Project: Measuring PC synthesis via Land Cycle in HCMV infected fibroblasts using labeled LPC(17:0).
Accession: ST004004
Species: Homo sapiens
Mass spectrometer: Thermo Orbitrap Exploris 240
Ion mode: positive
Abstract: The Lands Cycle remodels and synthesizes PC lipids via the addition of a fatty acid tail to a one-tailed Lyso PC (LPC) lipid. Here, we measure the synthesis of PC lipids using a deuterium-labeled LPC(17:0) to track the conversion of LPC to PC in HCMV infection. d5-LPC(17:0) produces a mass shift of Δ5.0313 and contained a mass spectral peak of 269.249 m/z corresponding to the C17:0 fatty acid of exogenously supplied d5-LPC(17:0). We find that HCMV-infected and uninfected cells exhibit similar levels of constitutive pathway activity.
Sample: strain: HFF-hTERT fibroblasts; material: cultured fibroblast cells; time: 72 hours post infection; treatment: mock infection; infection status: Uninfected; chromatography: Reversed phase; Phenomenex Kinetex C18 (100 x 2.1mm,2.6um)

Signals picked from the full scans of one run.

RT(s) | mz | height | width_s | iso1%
1041 | 417.1439 | 8.1e4 | 112 | -
1046 | 811.7580 | 5.4e4 | 56 | -
1046 | 358.3681 | 1.1e5 | 348 | -
1047 | 443.2309 | 6.6e4 | 291 | -
1048 | 422.2174 | 2.0e5 | 484 | -
1048 | 426.3427 | 5.3e4 | 30 | -
1049 | 503.4136 | 5.4e4 | 93 | -
1049 | 602.4473 | 7.0e4 | 76 | -
1052 | 209.1172 | 4.5e5 | 601 | -
1054 | 442.2282 | 3.2e5 | 456 | -
1063 | 502.3527 | 4.3e5 | 381 | -
1063 | 569.3667 | 2.0e5 | 216 | -
1063 | 418.2589 | 5.0e5 | 657 | -
1063 | 427.1727 | 3.6e5 | 426 | -
1063 | 562.4103 | 2.6e5 | 129 | -
1063 | 469.2196 | 2.0e5 | 426 | -
1063 | 960.8943 | 1.9e5 | 14 | -
1063 | 657.5855 | 1.6e5 | 8 | -
1063 | 712.6451 | 1.5e5 | 61 | -
1063 | 616.5418 | 1.5e5 | 91 | -
1063 | 980.8636 | 1.4e5 | 14 | -
1063 | 586.4525 | 1.3e5 | 352 | -
1063 | 472.2174 | 8.2e4 | 141 | -
1063 | 514.3950 | 7.9e4 | 256 | -
1063 | 551.3557 | 7.9e4 | 58 | -
1066 | 628.5511 | 4.3e5 | 91 | 39
1066 | 398.3629 | 2.9e5 | 359 | -
1066 | 448.2694 | 1.4e5 | 460 | -
1066 | 491.2310 | 5.3e4 | 71 | -
1066 | 478.3163 | 5.9e5 | 562 | -
1066 | 520.4359 | 2.4e5 | 146 | -
1066 | 437.2728 | 2.3e5 | 521 | -
1066 | 610.4102 | 1.3e5 | 129 | -
1066 | 728.6666 | 7.6e4 | 32 | -
1068 | 484.2690 | 4.7e5 | 671 | -
1068 | 377.2153 | 2.3e5 | 523 | -
1068 | 782.7232 | 1.7e5 | 33 | -
1068 | 488.3007 | 1.3e5 | 328 | -
1068 | 713.6484 | 7.0e4 | 14 | -
1068 | 527.3196 | 7.3e4 | 141 | -
1068 | 472.4359 | 5.6e4 | 6 | -
1073 | 400.1813 | 5.7e5 | 422 | -
1073 | 464.3733 | 1.3e5 | 124 | -
1073 | 970.8784 | 6.4e4 | 3 | -
1075 | 484.1555 | 1.4e5 | 339 | -
1075 | 404.2068 | 3.2e5 | 644 | -
1075 | 464.2643 | 1.5e5 | 430 | -
1075 | 454.3740 | 1.1e5 | 211 | -
1075 | 451.3613 | 9.9e4 | 41 | -
1075 | 526.2023 | 7.2e4 | 85 | -
1076 | 395.2260 | 2.8e5 | 484 | -
1076 | 568.3633 | 4.8e5 | 388 | -
1076 | 532.3633 | 8.6e4 | 53 | -
1077 | 754.6921 | 3.2e5 | 35 | -
1077 | 700.6354 | 1.1e5 | 52 | -
1077 | 810.7550 | 9.1e4 | 14 | -
1077 | 959.8826 | 8.3e4 | 18 | -
1077 | 932.8638 | 8.0e4 | 13 | -
1077 | 576.4175 | 6.0e4 | 59 | -
1077 | 658.4102 | 6.0e4 | 61 | -
1077 | 720.4107 | 5.8e4 | 54 | -
1077 | 415.2115 | 5.7e4 | 109 | -
1077 | 439.4621 | 5.3e4 | 13 | -
1078 | 520.3632 | 5.5e5 | 381 | -
1078 | 550.3525 | 1.9e5 | 359 | -
1078 | 457.1364 | 1.1e5 | 184 | -
1078 | 461.3092 | 9.8e4 | 122 | -
1078 | 405.2103 | 8.4e4 | 261 | -
1078 | 563.4129 | 8.0e4 | 84 | -
1079 | 616.4631 | 1.3e5 | 354 | -
1079 | 751.5623 | 6.2e4 | 11 | -
1079 | 942.8479 | 5.2e4 | 9 | 78
1081 | 672.6045 | 1.7e5 | 75 | -
1081 | 755.6955 | 1.6e5 | 61 | -
1081 | 377.1961 | 1.1e5 | 227 | -
1081 | 488.3370 | 9.4e4 | 84 | 38
1081 | 516.3319 | 9.3e4 | 117 | -
1081 | 380.3524 | 6.8e4 | 25 | -
1081 | 678.3638 | 6.5e4 | 46 | -
1082 | 483.2717 | 3.5e5 | 458 | -
1082 | 684.3225 | 6.4e4 | 88 | -
1090 | 431.2428 | 6.3e4 | 99 | -
1091 | 984.8939 | 1.5e5 | 6 | -
1096 | 210.1206 | 7.2e4 | 253 | -
1097 | 506.3114 | 8.5e4 | 104 | 33
1099 | 412.1885 | 5.5e4 | 134 | -
1104 | 258.2701 | 5.9e4 | 26 | -
1114 | 485.2727 | 1.7e5 | 432 | -
1114 | 460.3058 | 2.9e5 | 366 | -
1114 | 214.2165 | 8.0e4 | 341 | -
1114 | 660.3531 | 5.4e4 | 54 | -
1115 | 479.3198 | 1.9e5 | 395 | -
1116 | 335.2793 | 6.2e4 | 77 | -
1123 | 572.4884 | 1.3e5 | 129 | -
1125 | 396.3321 | 9.9e4 | 228 | -
1131 | 470.3687 | 7.0e4 | 107 | -
1139 | 443.2985 | 6.0e4 | 19 | -
1140 | 579.2717 | 5.4e4 | 37 | -
1142 | 725.3662 | 1.0e5 | 349 | -
1143 | 401.1839 | 1.0e5 | 356 | -
1144 | 225.0430 | 6.4e4 | 6 | -
1145 | 382.1708 | 1.8e5 | 416 | -
1149 | 359.2048 | 2.1e5 | 639 | -
1152 | 506.4203 | 8.3e4 | 14 | -
1152 | 570.3696 | 5.4e4 | 35 | -
1177 | 366.3731 | 6.8e4 | 150 | -
1177 | 944.8634 | 5.1e4 | 7 | -
1179 | 277.1798 | 6.0e4 | 60 | -
1180 | 536.4002 | 1.0e5 | 423 | -
1182 | 453.2248 | 1.9e5 | 473 | -
1182 | 772.2740 | 5.3e4 | 20 | -
1186 | 600.5199 | 3.7e5 | 72 | -
1186 | 479.3925 | 2.6e5 | 72 | -
1186 | 274.2740 | 1.2e5 | 524 | -
1186 | 228.2322 | 5.6e4 | 25 | -
1192 | 353.2662 | 6.5e4 | 59 | -
1197 | 535.1525 | 8.8e4 | 240 | -
1207 | 573.4400 | 6.0e4 | 27 | -
1211 | 751.5624 | 5.6e4 | 11 | -
1215 | 467.2621 | 8.1e4 | 52 | -
1217 | 674.5051 | 8.8e4 | 84 | 37
1222 | 357.3184 | 8.1e4 | 78 | -
1223 | 419.2621 | 1.4e5 | 458 | -
1223 | 428.1761 | 1.1e5 | 327 | -
1230 | 410.1656 | 5.2e4 | 64 | -
1232 | 467.1651 | 1.3e5 | 391 | -
1233 | 494.4113 | 1.8e5 | 115 | -
1233 | 212.2009 | 9.7e4 | 323 | -
1233 | 529.4140 | 5.8e4 | 49 | -
1233 | 517.2196 | 8.3e4 | 219 | -
1245 | 419.2432 | 1.4e5 | 388 | -
1245 | 381.2977 | 8.7e4 | 344 | -
1245 | 490.2281 | 2.3e5 | 386 | -
1247 | 474.0711 | 8.2e4 | 176 | -
1249 | 484.3844 | 1.5e5 | 470 | -
1249 | 903.7406 | 6.2e4 | 21 | -
1249 | 543.4294 | 5.2e4 | 9 | -
1249 | 960.8944 | 1.5e5 | 9 | 63
1249 | 987.9144 | 9.4e4 | 9 | 62
1249 | 957.8674 | 8.4e4 | 10 | -
1249 | 617.4666 | 6.1e4 | 11 | -
1249 | 966.8490 | 5.4e4 | 4 | -
1250 | 980.8637 | 1.2e5 | 9 | 70
1250 | 441.1890 | 6.5e4 | 60 | -
1252 | 450.3578 | 2.8e5 | 367 | -
1252 | 442.2948 | 1.5e5 | 277 | -
1252 | 601.5231 | 1.5e5 | 11 | 16
1252 | 683.3190 | 1.3e5 | 376 | -
1252 | 440.3583 | 1.3e5 | 373 | -
1252 | 630.4788 | 1.1e5 | 379 | 45
1252 | 685.6167 | 1.1e5 | 15 | -
1252 | 420.3447 | 6.7e4 | 219 | -
1252 | 528.4107 | 1.6e5 | 421 | -
1252 | 620.4941 | 1.1e5 | 99 | -
1253 | 531.2717 | 1.4e5 | 369 | -
1255 | 349.2949 | 5.2e4 | 127 | -
1255 | 413.1932 | 5.8e4 | 200 | -
1259 | 209.2012 | 8.5e4 | 268 | -
1259 | 445.2695 | 7.1e4 | 8 | -
1262 | 454.2278 | 6.4e4 | 33 | -
1267 | 987.9140 | 7.2e4 | 11 | -
1268 | 563.4285 | 4.1e5 | 576 | -
1268 | 984.8938 | 1.4e5 | 8 | -
1269 | 572.4369 | 1.8e5 | 351 | -
1271 | 542.4262 | 1.5e5 | 357 | -
1271 | 703.5848 | 5.3e4 | 55 | -
1272 | 423.2139 | 4.7e5 | 577 | -
1273 | 535.3968 | 3.0e5 | 574 | -
1274 | 490.3163 | 6.5e4 | 51 | -
1276 | 410.3478 | 7.9e4 | 170 | -
1279 | 285.1539 | 5.6e4 | 40 | -
1281 | 521.3667 | 1.8e5 | 381 | -
1283 | 983.8826 | 8.1e4 | 20 | -
1284 | 424.2175 | 1.7e5 | 416 | -
1295 | 959.8830 | 7.3e4 | 9 | -
1296 | 988.9234 | 5.8e4 | 7 | 48
1296 | 751.5622 | 5.7e4 | 14 | -
1296 | 985.8979 | 9.3e4 | 6 | -
1296 | 646.4736 | 5.5e4 | 99 | -
1306 | 363.1568 | 1.3e5 | 538 | -
1310 | 295.9566 | 8.3e4 | 130 | -
1311 | 435.3218 | 9.0e4 | 14 | -
1311 | 476.3069 | 8.3e4 | 4 | -
1312 | 520.3333 | 1.3e5 | 4 | -
1312 | 564.3589 | 1.2e5 | 4 | 32
1312 | 415.1520 | 7.8e4 | 18 | 28
1312 | 397.1414 | 7.7e4 | 38 | -
1312 | 457.1987 | 5.9e4 | 10 | -
1312 | 425.1362 | 5.8e4 | 14 | -
1312 | 786.6011 | 5.1e5 | 4 | -
1312 | 732.5540 | 4.5e5 | 3 | -
1312 | 758.5700 | 3.3e5 | 2 | -
1312 | 704.5170 | 1.2e5 | 7 | 38
1312 | 718.5330 | 1.1e5 | 6 | 30
1312 | 446.2903 | 8.1e4 | 9 | -
1312 | 608.3852 | 7.4e4 | 6 | -
1312 | 310.0087 | 6.0e4 | 98 | -
1313 | 488.8727 | 9.4e4 | 15 | -
1313 | 445.2335 | 2.2e5 | 8 | 27
1314 | 414.2701 | 2.1e5 | 585 | -
1314 | 505.1988 | 6.1e4 | 16 | -
1314 | 594.1608 | 5.8e4 | 5 | -
1314 | 216.9227 | 5.2e4 | 14 | -
1315 | 692.8353 | 1.4e5 | 13 | -
1315 | 556.8602 | 1.1e5 | 12 | -
1315 | 760.8227 | 1.2e5 | 13 | -
1315 | 624.8478 | 1.0e5 | 13 | -
1315 | 420.8851 | 9.4e4 | 15 | -
1315 | 472.9021 | 7.5e4 | 15 | -
1315 | 719.8546 | 6.9e4 | 11 | -
1315 | 447.9040 | 6.5e4 | 16 | -
1315 | 651.8670 | 5.4e4 | 13 | -
1316 | 497.3818 | 1.2e5 | 9 | 34
1316 | 579.4025 | 7.7e4 | 18 | -
1316 | 515.8916 | 5.2e4 | 13 | -
1317 | 828.8100 | 7.9e4 | 9 | -
1317 | 764.8343 | 5.3e4 | 11 | -
1317 | 634.8764 | 2.6e5 | 11 | -
1317 | 278.2454 | 1.6e5 | 241 | -
1317 | 608.8773 | 1.0e5 | 14 | -
1317 | 306.2769 | 9.2e4 | 88 | -
1317 | 696.8470 | 7.8e4 | 10 | -
1317 | 607.4340 | 7.1e4 | 14 | 45
1317 | 628.8594 | 6.8e4 | 12 | -
1317 | 974.8133 | 6.4e4 | 9 | -
1317 | 583.8793 | 6.3e4 | 11 | -
1317 | 676.8648 | 6.0e4 | 12 | -
1317 | 560.8721 | 5.4e4 | 13 | -
1317 | 694.8327 | 5.2e4 | 10 | -
1318 | 770.8514 | 2.5e5 | 9 | 16
1318 | 362.9265 | 1.8e5 | 14 | -
1318 | 906.8256 | 1.1e5 | 8 | 24
1318 | 744.8520 | 6.3e4 | 10 | -
1318 | 855.8292 | 5.9e4 | 11 | -
1318 | 702.8640 | 3.7e5 | 11 | 10
1318 | 498.9014 | 3.5e5 | 11 | 8
1318 | 838.8388 | 2.3e5 | 9 | -
1318 | 787.8419 | 6.2e4 | 11 | -
1319 | 430.9139 | 5.1e5 | 14 | 8
1319 | 226.9515 | 4.3e5 | 14 | 4
1319 | 540.8896 | 8.2e4 | 14 | -
1319 | 492.8845 | 6.2e4 | 14 | -
1320 | 566.8889 | 3.3e5 | 11 | -
1320 | 424.8971 | 7.1e4 | 19 | -
1320 | 439.1884 | 5.6e4 | 21 | -
1321 | 429.2403 | 6.8e4 | 20 | -
1322 | 379.1308 | 9.5e4 | 18 | -
1332 | 790.5601 | 6.7e4 | 36 | -
1337 | 788.6168 | 4.6e5 | 3 | -
1337 | 586.5047 | 2.5e5 | 3 | -
1337 | 614.5360 | 2.3e5 | 3 | 43
1337 | 379.0141 | 2.2e5 | 4 | -
1337 | 642.5674 | 1.9e5 | 3 | 39
1337 | 732.5544 | 1.8e5 | 4 | -
1337 | 670.5985 | 1.6e5 | 3 | 30
1337 | 295.9567 | 1.4e5 | 3 | -
1337 | 734.5705 | 1.4e5 | 5 | -
1337 | 758.5704 | 1.4e5 | 4 | -
1337 | 513.8431 | 1.3e5 | 3 | -
1337 | 591.4600 | 9.4e4 | 3 | 52
1337 | 698.6305 | 8.6e4 | 3 | -
1337 | 663.4546 | 8.4e4 | 3 | 59
1337 | 310.0087 | 6.1e4 | 4 | -
1337 | 619.4912 | 5.6e4 | 6 | -
1337 | 564.4322 | 5.6e4 | 4 | -
1340 | 760.5858 | 5.6e5 | 3 | 47
1340 | 786.6015 | 3.7e5 | 3 | 54
1340 | 788.6168 | 2.2e5 | 2 | -
1417 | 282.9050 | 1.1e5 | 127 | -
1417 | 214.9176 | 8.8e4 | 100 | -
1419 | 350.8925 | 1.1e5 | 130 | -
1446 | 418.8800 | 6.5e4 | 106 | -
1588 | 274.2741 | 1.2e5 | 13 | 19
1591 | 277.1798 | 8.4e4 | 22 | -
1591 | 484.2690 | 2.3e5 | 83 | 35
1591 | 489.2247 | 1.9e5 | 87 | -
1592 | 295.1904 | 6.6e4 | 13 | -
1594 | 358.2013 | 5.1e5 | 84 | -
1594 | 419.2622 | 8.8e4 | 21 | -
1594 | 704.5160 | 7.8e4 | 11 | -
1594 | 453.2248 | 6.9e4 | 20 | -
1594 | 720.4105 | 6.9e4 | 6 | 38
1594 | 558.4210 | 5.8e4 | 15 | 32
1595 | 562.4102 | 6.6e4 | 20 | -
1595 | 424.2176 | 6.5e4 | 27 | -
1595 | 363.1568 | 6.1e4 | 49 | -
1595 | 936.5682 | 5.2e4 | 9 | 84
1596 | 448.2694 | 7.5e4 | 13 | 35
1596 | 565.3532 | 5.4e4 | 9 | -
1596 | 478.3163 | 3.1e5 | 26 | -
1596 | 359.2048 | 1.3e5 | 81 | -
1596 | 471.2142 | 1.2e5 | 19 | -
1596 | 357.1471 | 5.8e4 | 10 | -
1597 | 371.1628 | 9.0e4 | 10 | -
1597 | 804.4887 | 7.3e4 | 8 | -
1597 | 467.2621 | 7.1e4 | 13 | -
1597 | 251.1642 | 6.1e4 | 32 | -
1598 | 418.2588 | 3.1e5 | 71 | -
1598 | 423.2139 | 2.1e5 | 81 | -
1598 | 660.4895 | 1.1e5 | 9 | -
1598 | 221.1172 | 9.0e4 | 28 | -
1598 | 848.5157 | 8.6e4 | 8 | -
1598 | 550.3526 | 7.3e4 | 13 | -
1598 | 892.5421 | 5.8e4 | 8 | 74
1598 | 760.4629 | 6.8e4 | 7 | 53
1598 | 595.3715 | 6.4e4 | 8 | -
1599 | 483.2716 | 1.8e5 | 13 | -
1599 | 572.4367 | 1.4e5 | 13 | -
1599 | 484.3843 | 1.3e5 | 16 | 27
1599 | 616.4631 | 1.2e5 | 14 | 35
1599 | 479.3197 | 9.8e4 | 17 | -
1599 | 503.3561 | 5.5e4 | 11 | -
1600 | 528.4105 | 1.6e5 | 13 | -
1600 | 466.2587 | 1.8e5 | 18 | -
1600 | 440.3582 | 1.0e5 | 17 | 23
1600 | 299.0617 | 7.9e4 | 28 | -
1600 | 309.2061 | 7.8e4 | 14 | -
1600 | 718.5314 | 5.5e4 | 13 | 54
1601 | 526.3161 | 1.5e5 | 19 | 38
1601 | 617.3847 | 5.5e4 | 8 | -
1601 | 674.5048 | 8.7e4 | 13 | -
1601 | 531.2716 | 8.0e4 | 18 | -
1601 | 385.1786 | 6.0e4 | 9 | -
1602 | 574.3163 | 6.3e4 | 11 | 56
1603 | 630.4787 | 1.1e5 | 17 | -
1603 | 642.3423 | 8.7e4 | 13 | 37
1603 | 595.8734 | 6.5e4 | 9 | -
1603 | 543.4295 | 5.9e4 | 8 | -
1603 | 952.5784 | 5.8e4 | 10 | -
1603 | 399.2508 | 5.5e4 | 14 | -
1603 | 377.2153 | 1.0e5 | 88 | -
1604 | 573.3584 | 7.1e4 | 9 | 71
1605 | 586.4524 | 1.6e5 | 14 | -
1605 | 414.2632 | 8.6e4 | 13 | -
1605 | 556.4418 | 8.4e4 | 18 | -
1605 | 702.3998 | 8.3e4 | 9 | 45
1605 | 396.3321 | 6.1e4 | 13 | -
1605 | 542.4262 | 1.7e5 | 15 | -
1605 | 403.2327 | 1.5e5 | 17 | -
1605 | 498.4000 | 1.4e5 | 16 | 30
1605 | 504.3530 | 1.0e5 | 9 | -
1605 | 600.4678 | 8.7e4 | 16 | 38
1605 | 864.5255 | 7.3e4 | 9 | 41
1605 | 762.4574 | 6.0e4 | 7 | -
1605 | 644.4945 | 6.0e4 | 7 | -
1605 | 634.4522 | 5.3e4 | 12 | -
1605 | 590.4262 | 5.2e4 | 10 | -
1606 | 454.3738 | 1.0e5 | 16 | 28
1606 | 468.3895 | 7.9e4 | 15 | 28
1608 | 475.2972 | 1.7e5 | 10 | 35
1608 | 658.5100 | 9.8e4 | 11 | 59
1608 | 512.4156 | 9.3e4 | 13 | -
1608 | 519.2609 | 7.3e4 | 9 | 26
1608 | 908.5523 | 6.8e4 | 6 | -
1608 | 671.5315 | 5.9e4 | 8 | -
1608 | 820.4997 | 5.8e4 | 9 | 83
1608 | 614.4837 | 1.5e5 | 11 | 38
1608 | 425.2143 | 9.2e4 | 16 | -
1608 | 702.5362 | 8.5e4 | 10 | 41
1609 | 497.2789 | 9.6e4 | 9 | -
1610 | 570.4575 | 2.2e5 | 13 | 28
1610 | 358.3681 | 2.1e5 | 11 | 25
1610 | 576.4177 | 9.5e4 | 5 | -
1610 | 492.3235 | 8.2e4 | 8 | 45
1610 | 672.5262 | 7.3e4 | 10 | -
1610 | 410.3476 | 7.2e4 | 19 | 37
1610 | 424.3633 | 6.2e4 | 16 | -
1610 | 490.3162 | 5.6e4 | 13 | -
1610 | 716.5522 | 5.4e4 | 13 | -
1610 | 526.4313 | 2.3e5 | 14 | 27
1610 | 438.3789 | 1.3e5 | 17 | -
1610 | 568.3632 | 9.8e4 | 45 | -
1611 | 500.3944 | 3.2e5 | 13 | 30
1611 | 584.4728 | 1.2e5 | 12 | 40
1611 | 430.3890 | 7.9e4 | 9 | 42
1611 | 228.2322 | 5.6e4 | 13 | -
1612 | 628.4995 | 9.6e4 | 12 | 46
1612 | 371.1013 | 8.7e4 | 24 | -
1614 | 482.4051 | 1.5e5 | 16 | -
1614 | 251.0468 | 9.8e4 | 21 | -
1614 | 394.3529 | 6.7e4 | 13 | -
1615 | 906.2597 | 6.7e4 | 20 | -
1615 | 429.0887 | 7.6e4 | 29 | 29
1615 | 396.3473 | 6.2e4 | 15 | -
1616 | 313.2737 | 1.1e5 | 16 | -
1617 | 540.4469 | 1.4e5 | 13 | 35
1618 | 622.5154 | 1.2e5 | 7 | 35
1618 | 520.3632 | 9.4e4 | 67 | -
1618 | 496.4207 | 1.4e5 | 13 | -
1618 | 452.3945 | 9.3e4 | 15 | -
1618 | 282.2791 | 7.6e4 | 23 | -
1618 | 420.3321 | 6.3e4 | 12 | -
1618 | 419.2429 | 5.6e4 | 15 | -
1620 | 372.3473 | 5.3e4 | 20 | -
1621 | 425.1742 | 5.7e4 | 44 | -
1622 | 380.3523 | 8.9e4 | 14 | 25
1623 | 398.3630 | 4.7e5 | 16 | 27
1623 | 278.2454 | 3.4e5 | 18 | 21
1623 | 593.4422 | 7.2e4 | 4 | 46
1623 | 571.4287 | 5.9e4 | 6 | 42
